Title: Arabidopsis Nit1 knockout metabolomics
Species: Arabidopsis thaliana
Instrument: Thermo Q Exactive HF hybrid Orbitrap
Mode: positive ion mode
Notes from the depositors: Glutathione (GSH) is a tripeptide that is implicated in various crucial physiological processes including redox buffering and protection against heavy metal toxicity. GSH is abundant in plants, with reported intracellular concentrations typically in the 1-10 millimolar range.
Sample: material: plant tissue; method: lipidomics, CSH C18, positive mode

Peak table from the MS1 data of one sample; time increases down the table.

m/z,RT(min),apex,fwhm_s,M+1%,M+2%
209.081,9.00,1.1e6,9,14,-
1016.846,9.00,1.1e6,6,85,33
191.071,9.00,1.0e6,9,-,-
1021.801,9.00,8.7e5,6,91,-
167.034,9.00,4.8e5,18,-,-
279.174,9.00,4.3e5,11,-,-
579.294,9.00,4.1e5,4,38,-
611.556,9.00,4.0e5,4,-,-
901.743,9.00,3.9e5,4,-,-
532.440,9.00,3.9e5,8,35,-
130.161,9.01,4.2e5,14,-,-
214.032,9.02,4.0e5,7,-,-
746.003,9.03,9.4e5,3,86,-
409.384,9.04,2.4e6,2,33,-
773.604,9.04,3.5e5,4,55,-
763.575,9.05,3.6e5,4,63,56
214.102,9.06,1.3e6,19,-,-
214.148,9.06,4.2e5,30,-,-
686.646,9.08,7.0e5,3,40,-
1043.841,9.08,4.6e5,11,-,-
302.145,9.08,2.6e6,19,-,-
338.233,9.08,3.2e5,23,-,-
1115.303,9.09,4.9e5,3,74,48
214.074,9.11,6.4e5,17,-,-
214.109,9.11,3.7e5,8,-,-
150.027,9.11,3.1e6,6,-,-
279.142,9.11,4.4e5,22,-,-
130.162,9.11,4.0e5,6,-,-
789.690,9.13,1.7e6,3,58,18
749.697,9.13,8.7e5,3,66,29
766.724,9.13,3.7e5,3,66,-
747.608,9.13,3.7e5,5,49,-
1044.845,9.13,3.2e5,12,-,-
279.145,9.14,4.0e5,22,-,-
805.663,9.14,3.5e5,3,78,-
756.688,9.14,3.2e5,3,62,-
214.035,9.16,3.8e5,6,-,-
995.333,9.17,1.1e6,3,81,57
994.332,9.17,9.1e5,4,-,-
550.593,9.18,6.0e5,5,-,-
279.178,9.18,4.4e5,22,-,-
213.232,9.19,3.4e5,4,-,-
214.954,9.19,3.2e5,4,-,-
317.115,9.21,7.7e5,20,-,-
323.197,9.21,5.0e5,21,-,-
409.384,9.21,4.9e5,3,32,-
703.623,9.22,4.1e5,3,43,-
1156.331,9.24,1.4e6,5,81,-
1155.328,9.24,1.1e6,4,-,-
1183.329,9.24,3.6e5,3,-,-
1129.436,9.25,6.9e5,3,-,-
1114.294,9.25,6.7e5,4,-,-
304.213,9.25,4.7e5,3,-,-
214.106,9.26,7.9e5,8,-,-
125.366,9.26,3.9e6,4,28,-
125.699,9.26,2.8e6,4,-,-
125.591,9.26,1.8e6,4,-,-
125.480,9.26,1.7e6,4,28,-
125.369,9.26,1.6e6,4,-,-
282.324,9.26,1.3e6,4,-,-
282.574,9.26,1.3e6,4,39,-
282.074,9.26,1.2e6,4,-,-
282.824,9.26,9.2e5,4,27,-
1181.328,9.26,9.0e5,4,66,-
1129.172,9.26,8.9e5,3,95,69
282.334,9.26,7.5e5,4,-,-
282.584,9.26,7.2e5,4,-,-
282.084,9.26,6.8e5,4,-,-
282.834,9.26,4.9e5,3,-,-
1199.396,9.26,4.5e5,4,-,-
1179.328,9.27,6.8e5,4,107,-
1115.291,9.28,6.0e5,4,91,40
1113.293,9.28,5.9e5,4,-,-
131.163,9.28,2.1e6,3,-,-
787.581,9.28,1.9e6,5,55,17
191.659,9.28,1.7e6,4,-,-
191.665,9.28,1.1e6,4,-,-
279.153,9.28,9.8e5,8,-,-
191.910,9.28,9.5e5,4,-,-
829.566,9.28,6.3e5,3,73,57
191.916,9.28,6.1e5,4,-,-
793.663,9.28,5.2e5,2,-,-
151.076,9.28,4.6e5,4,-,-
1198.396,9.28,4.2e5,4,-,-
192.139,9.28,4.0e5,2,-,-
794.683,9.29,6.1e5,3,71,-
214.109,9.29,5.1e5,6,-,-
214.032,9.29,4.1e5,3,-,-
964.835,9.31,7.0e5,4,70,47
922.787,9.32,7.8e5,4,-,-
915.686,9.32,6.5e5,5,78,38
873.696,9.33,1.8e6,4,60,24
921.771,9.33,3.8e5,8,-,-
543.493,9.33,4.9e5,6,-,-
195.158,9.33,3.2e5,141,-,-
150.027,9.34,3.2e6,10,-,-
923.790,9.34,4.3e5,5,44,-
880.720,9.35,1.4e6,4,64,23
214.071,9.35,3.9e5,7,-,-
135.084,9.35,3.4e5,10,-,-
